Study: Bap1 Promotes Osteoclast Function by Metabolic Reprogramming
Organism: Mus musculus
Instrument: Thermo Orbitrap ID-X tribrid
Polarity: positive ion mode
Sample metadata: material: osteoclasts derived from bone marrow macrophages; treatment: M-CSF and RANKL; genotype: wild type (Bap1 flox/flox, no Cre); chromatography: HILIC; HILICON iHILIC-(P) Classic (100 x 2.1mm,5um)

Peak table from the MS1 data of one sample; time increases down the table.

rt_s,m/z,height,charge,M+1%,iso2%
316,428.287,1.3e5,1,24,-
316,416.287,1.1e5,-,-,-
316,377.196,9.5e4,-,-,-
316,456.293,9.4e4,-,-,-
316,144.102,9.3e4,-,-,-
316,458.002,8.6e4,-,-,-
316,638.131,7.8e4,-,-,-
316,289.200,7.7e4,-,-,-
316,573.335,7.7e4,-,-,-
316,555.786,7.0e4,-,-,-
316,277.176,6.9e4,-,-,-
316,476.272,6.1e4,-,-,-
316,379.209,5.7e4,-,-,-
316,517.309,5.1e4,-,-,-
316,372.189,4.9e4,-,-,-
316,242.186,4.9e4,-,-,-
316,506.272,4.5e4,-,-,-
316,386.222,4.5e4,-,-,-
316,535.266,4.5e4,-,-,-
316,779.228,4.2e4,-,-,-
316,561.336,4.1e4,-,-,-
316,347.689,3.9e4,-,-,-
316,836.429,3.3e4,-,-,-
316,432.237,2.9e4,-,-,-
316,146.120,2.5e4,-,-,-
316,97.076,2.2e4,-,-,-
316,130.086,1.5e4,-,-,-
318,403.212,2.0e5,1,22,-
318,524.272,1.9e5,1,32,-
318,472.289,1.5e5,1,22,-
318,337.106,1.5e5,-,-,-
318,304.187,1.4e5,-,-,-
318,559.303,1.3e5,2,47,-
318,325.703,1.3e5,2,41,-
318,779.562,1.1e5,3,77,-
318,935.272,8.2e4,-,-,-
318,494.261,8.2e4,-,-,-
318,935.070,8.2e4,-,-,-
318,584.801,7.6e4,2,58,-
318,359.175,6.2e4,-,-,-
318,934.873,6.1e4,1,72,-
318,509.253,5.9e4,-,-,-
318,261.194,5.5e4,-,-,-
318,586.790,5.1e4,2,75,-
318,193.132,5.1e4,-,-,-
318,443.215,4.8e4,-,-,-
318,350.211,4.1e4,-,-,-
318,426.745,3.8e4,-,-,-
318,478.266,3.8e4,-,-,-
318,444.209,3.7e4,-,-,-
318,556.345,3.6e4,-,-,-
318,360.237,3.2e4,-,-,-
318,320.692,2.7e4,-,-,-
318,539.330,2.3e4,-,-,-
318,572.352,2.3e4,-,-,-
318,557.304,2.2e4,-,-,-
318,462.256,2.1e4,-,-,-
318,781.357,1.9e4,-,-,-
319,144.982,2.0e5,-,-,-
319,414.271,1.7e5,1,23,-
319,444.282,1.3e5,-,-,-
319,403.230,1.1e5,-,-,-
319,514.790,8.2e4,2,47,-
319,747.400,5.8e4,-,-,-
319,470.308,5.7e4,-,-,-
319,283.176,4.8e4,-,-,-
319,555.289,4.2e4,-,-,-
319,342.166,3.9e4,-,-,-
319,363.690,3.8e4,-,-,-
319,513.801,3.6e4,2,103,-
319,239.139,2.9e4,-,-,-
319,331.209,2.6e4,-,-,-
319,574.356,2.3e4,-,-,-
321,779.728,1.1e5,-,-,-
321,630.357,8.9e4,1,30,-
321,511.288,7.7e4,-,-,-
321,349.190,7.7e4,-,-,-
321,415.243,6.0e4,-,-,-
321,440.743,4.6e4,2,64,-
321,302.136,3.9e4,-,-,-
321,236.059,3.7e4,-,-,-
321,638.339,3.7e4,-,-,-
321,543.325,3.5e4,-,-,-
321,341.206,3.4e4,-,-,-
321,644.373,3.3e4,-,-,-
321,417.192,3.1e4,-,-,-
321,428.250,2.9e4,-,-,-
321,650.293,2.8e4,-,-,-
321,494.272,2.5e4,-,-,-
321,545.329,2.0e4,-,-,-
321,230.140,1.9e4,-,-,-
321,198.149,1.7e4,-,-,-
323,241.658,2.3e5,2,18,-
323,634.330,2.3e5,2,61,-
323,179.129,1.1e5,-,-,-
323,244.166,9.0e4,-,-,-
323,333.086,7.2e4,-,-,-
323,589.794,6.9e4,-,-,-
323,482.309,6.4e4,-,-,-
323,227.655,6.3e4,-,-,-
323,229.118,6.0e4,-,-,-
323,719.373,5.6e4,-,-,-
323,454.302,5.4e4,-,-,-
323,443.741,4.5e4,-,-,-
323,86.096,4.3e4,-,-,-
323,697.357,4.0e4,-,-,-
323,544.346,4.0e4,-,-,-
323,358.246,3.7e4,-,-,-
323,471.293,3.6e4,-,-,-
323,300.689,3.1e4,-,-,-
323,419.196,3.1e4,-,-,-
323,303.203,3.1e4,-,-,-
323,547.309,2.9e4,-,-,-
323,214.144,2.1e4,-,-,-
323,499.288,2.1e4,-,-,-
324,409.219,1.7e5,1,19,-
324,645.393,1.7e5,1,43,-
324,351.201,1.4e5,2,25,-
324,446.261,9.7e4,1,29,-
324,385.219,9.0e4,-,-,-
324,173.479,8.7e4,-,-,-
324,272.172,7.1e4,-,-,-
324,476.283,6.8e4,-,-,-
324,613.817,6.7e4,-,-,-
324,600.372,6.5e4,-,-,-
324,369.225,5.5e4,-,-,-
324,502.776,5.2e4,-,-,-
324,544.778,4.3e4,-,-,-
324,384.163,4.3e4,-,-,-
324,106.053,3.5e4,-,-,-
324,341.218,2.9e4,-,-,-
324,447.237,2.6e4,-,-,-
324,354.213,2.5e4,-,-,-
324,540.278,2.3e4,-,-,-
326,421.187,1.2e5,-,-,-
326,146.980,9.8e4,-,-,-
326,488.044,8.5e4,-,-,-
326,657.855,7.7e4,2,60,-
326,357.213,4.3e4,-,-,-
326,748.401,3.2e4,-,-,-
326,166.097,2.9e4,-,-,-
328,122.096,2.5e5,-,-,-
328,306.160,1.7e5,-,-,-
328,453.264,8.6e4,-,-,-
328,650.331,6.5e4,2,56,-
328,407.207,4.9e4,-,-,-
328,230.127,4.5e4,-,-,-
328,228.650,3.9e4,-,-,-
328,603.336,3.6e4,-,-,-
328,382.172,3.3e4,-,-,-
328,541.335,2.9e4,-,-,-
328,221.642,2.8e4,-,-,-
330,365.113,1.8e5,-,-,-
330,578.305,1.6e5,-,-,-
330,478.290,1.3e5,2,57,-
330,175.108,1.0e5,-,-,-
330,117.066,8.9e4,-,-,-
330,419.225,7.2e4,-,-,-
330,252.035,6.9e4,-,-,-
330,345.250,4.5e4,-,-,-
330,126.029,4.4e4,-,-,-
330,247.658,4.2e4,-,-,-
330,490.287,4.2e4,-,-,-
330,271.171,3.8e4,-,-,-
330,648.063,3.5e4,-,-,-
330,379.201,3.2e4,-,-,-
330,376.232,2.9e4,-,-,-
330,486.267,2.7e4,-,-,-
331,278.153,2.2e5,-,-,-
331,127.021,2.1e5,-,-,-
331,248.653,1.5e5,-,-,-
331,143.049,1.1e5,-,-,-
331,768.122,9.9e4,-,-,-
331,697.102,8.3e4,1,69,-
331,759.608,7.3e4,-,-,-
331,490.262,7.2e4,-,-,-
331,368.690,6.5e4,-,-,-
331,357.225,6.3e4,-,-,-
331,436.230,5.7e4,-,-,-
331,170.058,5.5e4,-,-,-
331,520.088,4.9e4,-,-,-
331,643.108,4.5e4,-,-,-
331,387.089,4.3e4,-,-,-
331,298.679,4.0e4,-,-,-
331,69.565,3.9e4,-,-,-
331,69.564,3.8e4,-,-,-
331,499.270,3.8e4,-,-,-
331,276.192,3.6e4,-,-,-
331,223.640,3.2e4,-,-,-
331,167.049,2.8e4,-,-,-
331,311.687,2.6e4,-,-,-
331,432.236,2.3e4,-,-,-
331,133.063,1.8e4,-,-,-
333,504.285,1.8e5,2,53,-
333,688.588,1.5e5,1,62,-
333,213.135,1.5e5,2,25,-
333,402.235,6.7e4,-,-,-
333,657.357,6.0e4,-,-,-
333,318.167,5.8e4,-,-,-
333,773.078,5.2e4,-,-,-
333,893.137,5.2e4,-,-,-
333,630.073,4.7e4,-,-,-
333,505.058,4.2e4,-,-,-
333,134.081,2.4e4,-,-,-
335,620.125,1.5e5,-,-,-
335,397.256,1.1e5,-,-,-
335,398.033,8.7e4,-,-,-
335,322.188,8.4e4,-,-,-
335,870.153,4.9e4,-,-,-
335,115.087,4.7e4,-,-,-
335,450.246,4.3e4,-,-,-
335,593.327,3.3e4,-,-,-
335,575.315,3.2e4,-,-,-
335,533.293,2.2e4,-,-,-
335,572.821,2.1e4,-,-,-
335,122.098,2.0e4,-,-,-
336,126.025,2.3e5,-,-,-
336,442.277,2.2e5,1,21,-
336,245.080,1.6e5,-,-,-
336,234.650,1.2e5,-,-,-
336,168.077,1.1e5,-,-,-
336,127.019,1.1e5,-,-,-
336,306.689,1.0e5,2,33,-
336,148.004,1.0e5,-,-,-
336,494.283,8.6e4,-,-,-
336,504.768,8.3e4,2,34,-
336,126.027,8.2e4,-,-,-
336,129.066,8.1e4,-,-,-
336,523.048,7.1e4,-,-,-
336,116.143,6.5e4,-,-,-
336,199.132,6.5e4,-,-,-
336,445.277,5.6e4,-,-,-
336,294.181,5.4e4,-,-,-
336,499.324,5.2e4,-,-,-
336,612.372,4.9e4,-,-,-
336,493.260,4.7e4,-,-,-
336,95.060,4.0e4,-,-,-
336,316.150,3.9e4,-,-,-
336,366.206,3.7e4,-,-,-
336,572.340,3.4e4,-,-,-
336,490.307,3.3e4,-,-,-
338,602.351,2.4e5,1,24,-
338,359.204,2.3e5,1,15,24
338,428.262,2.3e5,1,26,-
338,258.110,2.2e5,-,-,-
338,627.322,1.0e5,-,-,-
338,616.330,1.0e5,1,42,-
338,492.257,7.9e4,-,-,-
338,731.405,6.3e4,-,-,-
338,363.181,4.4e4,-,-,-
338,457.756,3.3e4,-,-,-
338,248.156,2.1e4,-,-,-
340,559.158,1.6e5,1,15,-
340,473.085,1.4e5,-,-,-
340,186.124,8.3e4,-,-,-
340,346.677,7.8e4,-,-,-
340,285.168,7.7e4,-,-,-
340,420.228,6.1e4,-,-,-
340,460.252,4.9e4,-,-,-
340,485.308,4.3e4,-,-,-
340,423.240,4.3e4,-,-,-
340,285.174,3.2e4,-,-,-
340,574.331,2.4e4,-,-,-
341,709.368,1.9e5,3,132,-
341,377.197,1.4e5,-,-,-
341,820.148,1.3e5,-,-,-
341,173.479,1.2e5,-,-,-
341,426.048,1.2e5,-,-,-
341,378.224,1.1e5,-,-,-
341,706.358,9.8e4,2,71,-
341,261.661,8.5e4,-,-,-
341,331.198,6.4e4,-,-,-
341,506.239,5.3e4,-,-,-
341,408.223,5.3e4,-,-,-
341,418.230,4.9e4,-,-,-
341,464.229,4.7e4,-,-,-
341,495.067,4.5e4,-,-,-
341,189.160,4.2e4,-,-,-
341,87.018,4.1e4,-,-,-
341,369.196,3.9e4,-,-,-
341,343.198,3.6e4,-,-,-
341,531.314,3.5e4,-,-,-
341,251.070,3.4e4,-,-,-
341,137.082,2.5e4,-,-,-
341,452.044,2.3e4,-,-,-
341,580.309,2.2e4,-,-,-
343,403.230,2.5e5,1,19,-
343,370.052,1.9e5,-,-,-
343,318.177,1.5e5,-,-,-
343,348.085,8.1e4,-,-,-
343,480.257,7.9e4,1,29,-
343,343.234,7.7e4,-,-,-
343,275.184,7.4e4,-,-,-
343,544.320,6.4e4,-,-,-
343,593.245,6.2e4,-,-,-
343,428.287,5.9e4,-,-,-
343,452.250,5.7e4,-,-,-
343,326.692,5.5e4,-,-,-
343,478.243,4.9e4,-,-,-
343,560.340,4.0e4,-,-,-
343,87.017,3.4e4,-,-,-
343,123.100,2.9e4,-,-,-
343,129.102,2.6e4,-,-,-
343,503.283,2.3e4,-,-,-
343,489.267,2.1e4,-,-,-
345,371.240,2.3e5,1,20,-
345,102.128,2.1e5,-,-,-
345,122.081,1.4e5,-,-,-
345,375.224,1.0e5,-,-,-
345,250.153,9.8e4,-,-,-
345,435.235,8.2e4,-,-,-
345,290.171,7.1e4,-,-,-
345,468.293,6.3e4,-,-,-
345,450.233,6.2e4,-,-,-
345,499.299,6.1e4,-,-,-
345,666.358,6.1e4,-,-,-
345,303.203,5.1e4,-,-,-
345,346.222,4.5e4,-,-,-
345,458.272,4.5e4,-,-,-
345,436.222,4.2e4,-,-,-
345,558.336,4.1e4,-,-,-
345,605.388,4.1e4,-,-,-
345,433.212,3.6e4,-,-,-
345,529.310,3.4e4,-,-,-
345,456.293,3.4e4,-,-,-
345,147.113,2.5e4,-,-,-
345,425.262,2.4e4,-,-,-
345,600.347,2.3e4,-,-,-
345,84.081,2.1e4,-,-,-
347,418.266,2.4e5,1,24,-
347,326.108,2.1e5,-,-,-
347,290.087,1.6e5,-,-,-
347,290.182,1.5e5,-,-,-
347,349.190,1.4e5,-,-,-
347,361.208,8.7e4,-,-,-
347,430.266,8.4e4,-,-,-
347,546.325,6.3e4,-,-,-
347,409.219,6.2e4,-,-,-
347,473.283,6.0e4,-,-,-
347,735.080,5.9e4,-,-,-
347,588.346,5.4e4,-,-,-
347,503.294,5.4e4,-,-,-
347,331.703,4.5e4,-,-,-
347,528.634,4.1e4,-,-,-
347,432.245,4.0e4,-,-,-
347,388.219,3.8e4,-,-,-
347,533.304,3.8e4,-,-,-
347,586.331,3.7e4,-,-,-
347,648.383,3.5e4,-,-,-
347,500.283,3.3e4,-,-,-
347,407.229,3.0e4,-,-,-
347,86.060,2.9e4,-,-,-
348,230.096,1.8e5,-,-,-
348,432.257,1.7e5,-,-,-
348,513.314,1.5e5,-,-,-
348,459.293,1.2e5,-,-,-
348,869.933,1.1e5,2,65,-
348,278.081,4.4e4,-,-,-
348,393.192,2.7e4,-,-,-
348,106.053,2.7e4,-,-,-
350,330.073,1.4e5,-,-,-
350,309.089,8.6e4,-,-,-
350,393.758,5.5e4,-,-,-
352,615.175,1.7e5,-,-,-
352,179.048,1.1e5,-,-,-
352,553.292,8.2e4,-,-,-
352,131.053,7.6e4,-,-,-
353,132.072,1.9e5,-,-,-
353,132.086,1.4e5,-,-,-
353,132.068,1.4e5,-,-,-
353,132.091,5.6e4,-,-,-
353,608.352,5.3e4,-,-,-
355,712.049,2.3e5,3,87,-
355,258.101,1.9e5,-,-,-
355,361.219,1.8e5,-,-,-
355,258.117,1.6e5,-,-,-
355,115.050,8.0e4,-,-,-
355,565.194,7.6e4,-,-,-
355,98.984,5.9e4,-,-,-
355,131.624,4.7e4,-,-,-
355,87.079,3.6e4,-,-,-
357,461.272,2.2e5,-,-,-
357,184.073,1.8e5,-,-,-
357,520.249,1.4e5,-,-,-
357,259.107,1.3e5,-,-,-
357,132.532,5.0e4,-,-,-
357,545.304,4.9e4,-,-,-
357,154.059,4.3e4,-,-,-
358,264.145,9.7e4,-,-,-
358,92.016,9.6e4,-,-,-
358,361.088,9.1e4,-,-,-
358,523.199,8.5e4,-,-,-
358,462.267,8.1e4,-,-,-
358,283.110,7.4e4,-,-,-
358,635.101,6.8e4,-,-,-
358,112.023,5.8e4,-,-,-
360,90.091,1.6e5,-,-,-
360,93.045,4.1e4,-,-,-
362,345.078,2.3e5,-,-,-
362,487.299,2.1e5,-,-,-
